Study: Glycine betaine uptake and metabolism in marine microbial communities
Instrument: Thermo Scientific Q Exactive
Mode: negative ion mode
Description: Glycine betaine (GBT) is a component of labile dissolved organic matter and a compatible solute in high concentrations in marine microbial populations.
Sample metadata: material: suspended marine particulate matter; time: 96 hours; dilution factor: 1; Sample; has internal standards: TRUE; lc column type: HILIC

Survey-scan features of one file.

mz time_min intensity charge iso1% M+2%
184.0622 14.88 2.9e5 - - -
173.0461 14.88 2.6e5 - - -
216.0889 14.88 2.3e5 - - -
133.0398 14.88 2.1e5 - - -
166.0616 14.88 2.0e5 - - -
125.0346 14.88 1.9e5 - - -
225.0893 14.88 1.6e5 - - -
164.0458 14.88 1.5e5 - - -
183.0670 14.88 1.3e5 - - -
176.9319 14.88 1.2e5 - - -
149.0082 14.88 8.2e4 - - -
90.9702 14.90 8.1e5 - - -
227.9440 14.90 2.2e5 - - -
89.0232 14.91 1.0e5 - - -
105.9348 14.93 1.6e5 - - -
339.9044 14.95 1.9e5 - - -
239.9231 14.96 1.3e5 - - -
101.0344 14.96 9.3e4 - - -
60.8696 14.98 7.6e5 - - -
227.9407 14.98 2.3e5 - - -
100.0393 14.98 1.2e5 - - -
328.8791 14.98 1.0e5 - - -
152.0458 14.99 1.6e5 - - -
117.0182 15.01 3.1e5 - - -
129.0911 15.01 1.6e5 - - -
183.0668 15.04 9.8e4 - - -
61.0268 15.06 2.6e5 - - -
148.9610 15.06 1.5e5 - - -
141.0005 15.06 9.4e4 - - -
68.0130 15.07 7.9e5 - - -
122.0349 15.07 6.8e5 - - -
121.0509 15.07 6.1e5 - - -
107.0240 15.07 5.0e5 - - -
189.0777 15.07 4.0e5 - - -
177.0775 15.07 3.6e5 - - -
93.0082 15.07 3.0e5 - - -
173.0461 15.07 2.5e5 - - -
137.0347 15.07 2.5e5 - - -
119.0240 15.07 2.5e5 - - -
135.0555 15.07 1.8e5 - - -
146.0351 15.07 1.8e5 - - -
249.9702 15.07 1.8e5 - - -
108.0556 15.07 1.4e5 - - -
156.0560 15.07 1.4e5 - - -
68.9945 15.07 1.4e5 - - -
100.0029 15.07 1.3e5 - - -
135.0667 15.07 1.2e5 - - -
165.0775 15.07 8.9e4 - - -
61.9984 15.09 2.2e5 - - -
176.9319 15.09 1.1e5 - - -
118.0400 15.10 5.7e5 - - -
130.0400 15.10 5.5e5 - - -
202.0732 15.10 2.7e5 - - -
172.0623 15.10 2.3e5 - - -
76.9902 15.10 1.4e5 - - -
103.0025 15.10 1.1e5 - - -
247.9121 15.10 9.3e4 - - -
137.9395 15.17 9.5e4 - - -
60.8694 15.18 8.1e5 - - -
224.9062 15.18 1.8e5 - - -
171.1384 15.18 1.3e5 - - -
112.9981 15.20 1.2e5 - - -
115.0025 15.20 1.1e5 - - -
85.0283 15.20 9.3e4 - - -
210.0782 15.21 1.1e5 - - -
131.0353 15.23 8.1e5 - - -
105.0447 15.23 8.1e5 - - -
148.0507 15.23 7.9e5 - - -
120.0556 15.23 7.7e5 - - -
163.0617 15.23 7.3e5 - - -
122.0349 15.23 7.3e5 - - -
171.0669 15.23 7.1e5 - - -
134.0350 15.23 6.7e5 - - -
133.0509 15.23 6.4e5 - - -
118.0400 15.23 6.3e5 - - -
157.0512 15.23 5.8e5 - - -
150.0664 15.23 5.4e5 - - -
159.0668 15.23 5.3e5 - - -
123.0553 15.23 4.9e5 - - -
147.0667 15.23 4.8e5 - - -
90.0086 15.23 4.7e5 - - -
162.0665 15.23 4.7e5 - - -
175.0619 15.23 4.4e5 - - -
202.0731 15.23 3.3e5 - - -
187.0620 15.23 3.1e5 - - -
138.0663 15.23 3.1e5 - - -
173.0462 15.23 3.0e5 - - -
144.0558 15.23 2.9e5 - - -
172.0621 15.23 2.8e5 - - -
146.0715 15.23 2.7e5 - - -
116.0244 15.23 2.5e5 - - -
173.0825 15.23 2.5e5 - - -
161.0460 15.23 2.5e5 - - -
198.0781 15.23 2.4e5 - - -
146.0350 15.23 2.2e5 - - -
96.0556 15.23 2.0e5 - - -
228.0889 15.23 2.0e5 - - -
216.0887 15.23 1.8e5 - - -
133.0397 15.23 1.7e5 - - -
184.0623 15.23 1.6e5 - - -
